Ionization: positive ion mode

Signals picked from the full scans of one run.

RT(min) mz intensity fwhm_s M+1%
5.35 102.017 9.4e0 3 -
5.35 184.987 7.5e0 4 -
5.36 117.961 7.0e0 5 -
5.38 156.970 1.3e1 7 -
5.39 241.887 1.2e1 4 -
5.39 126.963 9.1e0 5 -
5.40 115.968 1.5e1 4 -
5.40 859.190 8.5e0 3 -
5.41 112.963 2.0e1 3 -
5.41 171.992 1.8e1 6 -
5.41 130.009 1.6e1 9 -
5.41 815.249 8.1e0 4 -
5.42 102.013 1.3e1 4 -
5.42 159.965 1.2e1 7 -
5.45 114.971 1.3e1 6 -
5.45 149.962 9.1e0 2 -
5.45 141.961 4.6e1 27 -
5.47 158.003 3.1e1 25 -
5.48 145.937 2.1e1 3 -
5.48 126.955 1.1e1 4 -
5.48 241.876 7.7e0 6 -
5.50 741.197 1.7e1 10 -
5.50 258.894 7.1e0 2 -
5.51 771.228 1.5e1 6 -
5.51 241.881 1.1e1 5 -
5.52 186.959 4.6e1 8 -
5.52 115.966 1.8e1 9 -
5.54 671.196 2.0e1 4 -
5.54 757.216 8.1e0 6 -
5.54 171.150 6.1e0 6 -
5.55 714.197 4.2e1 3 -
5.55 113.014 6.1e0 3 -
5.56 169.977 2.2e1 5 -
5.56 182.972 1.7e1 8 -
5.56 504.133 6.8e0 4 -
5.56 715.184 3.9e1 4 -
5.56 771.201 2.3e1 2 -
5.56 115.970 1.9e1 6 -
5.56 803.240 8.1e0 3 -
5.58 317.248 2.1e1 3 -
5.61 156.969 1.7e1 8 -
5.61 171.995 1.3e1 6 -
5.61 186.956 3.9e1 4 -
5.62 110.019 2.0e1 18 -
5.62 234.999 1.8e1 2 -
5.62 145.927 1.4e1 9 -
5.62 130.007 1.3e1 10 -
5.63 102.014 1.6e1 10 -
5.63 209.088 1.1e1 4 -
5.63 741.206 8.1e0 4 -
5.65 100.507 1.5e1 5 -
5.67 800.201 1.0e1 4 -
5.67 258.888 1.0e1 5 -
5.68 139.036 6.9e0 5 -
5.69 114.973 1.4e1 11 -
5.70 156.964 1.5e1 2 -
5.70 126.953 8.1e0 4 -
5.72 186.958 4.3e1 9 -
5.72 111.984 3.5e1 18 -
5.72 769.181 7.1e0 4 -
5.72 110.519 7.1e0 3 -
5.72 285.165 7.1e0 4 -
5.73 579.131 4.5e1 3 -
5.73 139.989 1.7e1 6 -
5.73 117.937 1.4e1 6 -
5.76 493.133 1.9e1 5 -
5.76 100.504 6.2e0 6 -
5.77 169.981 2.4e1 6 -
5.79 158.005 3.0e1 14 -
5.79 100.508 1.5e1 6 -
5.80 186.957 4.4e1 4 -
5.82 112.958 1.7e1 5 -
5.83 580.126 3.8e1 4 -
5.83 559.155 1.4e1 3 -
5.84 186.961 4.0e1 5 -
5.84 115.964 1.9e1 11 -
5.84 719.206 1.4e1 3 -
5.84 102.017 8.7e0 4 -
5.84 199.991 7.1e0 6 -
5.87 141.959 4.7e1 19 -
5.88 1317.030 1.3e1 6 -
5.89 115.968 1.7e1 3 -
5.89 171.147 9.1e0 4 -
5.91 110.017 1.8e1 21 -
5.92 515.250 2.3e1 3 -
5.92 493.131 9.1e0 5 -
5.94 186.957 4.0e1 6 -
5.94 1279.115 4.0e1 4 -
5.94 139.039 2.7e1 5 -
5.94 121.030 1.8e1 5 -
5.94 527.156 1.0e1 4 -
5.94 143.040 7.1e0 7 -
5.95 358.142 2.6e1 4 -
5.97 117.960 1.0e1 5 -
5.99 145.930 1.4e1 12 -
6.01 111.985 1.9e1 3 -
6.01 112.518 1.1e1 7 -
6.02 126.971 6.3e0 5 -
6.05 186.955 5.0e1 3 -
6.05 110.020 1.7e1 5 -
6.05 130.007 1.6e1 11 -
6.06 111.982 2.4e1 8 -
6.06 112.958 1.9e1 13 -
6.08 159.968 1.6e1 5 -
6.09 659.205 3.9e1 5 -
6.09 776.198 1.3e1 3 -
6.10 158.003 3.5e1 23 -
6.10 130.011 1.8e1 4 -
6.11 186.956 4.9e1 3 -
6.11 100.012 7.1e0 2 -
6.11 156.970 1.7e1 8 -
6.11 115.969 1.5e1 5 -
6.12 169.977 2.7e1 6 -
6.12 171.996 1.8e1 9 -
6.13 114.969 1.1e1 4 -
6.14 690.190 2.3e1 4 -
6.14 140.968 8.2e0 3 -
6.15 141.964 4.7e1 16 -
6.15 102.013 1.7e1 2 -
6.17 127.975 7.1e0 3 -
6.18 114.973 1.2e1 5 -
6.18 131.970 8.1e0 3 -
6.19 141.959 3.4e1 5 -
6.20 149.950 6.1e0 4 -
6.22 796.281 6.1e0 4 -
6.22 1048.637 7.1e0 5 -
6.23 823.331 2.5e1 3 -
6.24 342.314 3.0e1 4 -
6.24 154.991 2.1e1 9 -
6.24 159.969 1.5e1 4 -
6.24 117.936 1.2e1 9 -
6.24 187.950 7.1e0 6 -
6.24 129.957 6.1e0 5 -
6.26 130.010 1.1e1 3 -
6.27 156.971 1.7e1 5 -
6.27 117.958 1.3e1 4 -
6.28 143.959 1.3e1 10 -
6.28 102.011 1.1e1 15 -
6.29 111.984 3.0e1 11 -
6.30 169.980 2.3e1 7 -
6.33 431.129 5.4e1 5 -
6.33 394.251 1.6e1 4 -
6.33 141.958 3.8e1 6 -
6.33 111.519 1.4e1 5 -
6.34 613.151 3.3e1 3 -
6.34 159.973 2.2e1 4 -
6.34 241.884 1.4e1 3 -
6.36 100.011 9.1e0 6 -
6.38 130.012 1.6e1 9 -
6.38 100.505 1.3e1 5 -
6.38 159.966 2.0e1 7 -
6.39 130.007 1.8e1 13 -
6.39 139.990 1.2e1 4 -
6.41 778.234 4.2e1 4 74
6.42 764.244 3.5e1 4 -
6.42 832.141 3.4e1 3 -
6.42 156.966 1.3e1 8 -
6.43 145.933 1.4e1 7 -
6.44 159.961 1.5e1 5 -
6.44 139.985 1.3e1 6 -
6.44 171.991 2.0e1 7 -
6.44 143.040 6.1e0 5 -
6.46 749.221 1.3e1 2 -
6.46 126.959 8.0e0 3 -
6.47 182.966 1.6e1 4 -
6.49 729.199 5.0e1 4 -
6.49 166.090 2.6e1 3 -
6.49 236.943 8.1e0 3 -
6.50 115.968 2.1e1 15 -
6.51 186.959 5.0e1 5 -
6.52 110.016 2.4e1 7 -
6.54 114.970 1.8e1 8 -
6.57 100.509 1.9e1 42 -
6.57 171.988 1.6e1 3 -
6.58 141.005 6.1e0 4 -
6.60 111.522 1.1e1 11 -
6.60 130.004 1.3e1 4 -
6.61 112.959 1.8e1 9 -
6.61 115.966 1.8e1 6 -
6.62 315.229 3.6e1 3 -
6.63 114.970 1.2e1 4 -
6.63 131.972 8.2e0 3 -
6.63 112.520 6.1e0 7 -
6.64 182.980 1.9e1 6 -
6.64 149.954 1.0e1 5 -
6.65 110.018 2.4e1 17 -
6.65 145.929 1.3e1 3 -
6.65 184.985 1.2e1 4 -
6.66 126.954 1.1e1 5 -
6.66 111.983 3.0e1 14 -
6.68 159.965 1.8e1 9 -
6.69 169.984 2.1e1 5 -
6.70 141.961 5.2e1 27 -
6.70 156.968 2.1e1 8 -
6.70 115.962 1.8e1 4 -
6.70 130.009 1.7e1 9 -
6.70 275.892 6.1e0 6 -
6.75 557.168 2.0e1 3 -
6.76 111.986 3.9e1 22 -
6.76 140.996 8.1e0 4 -
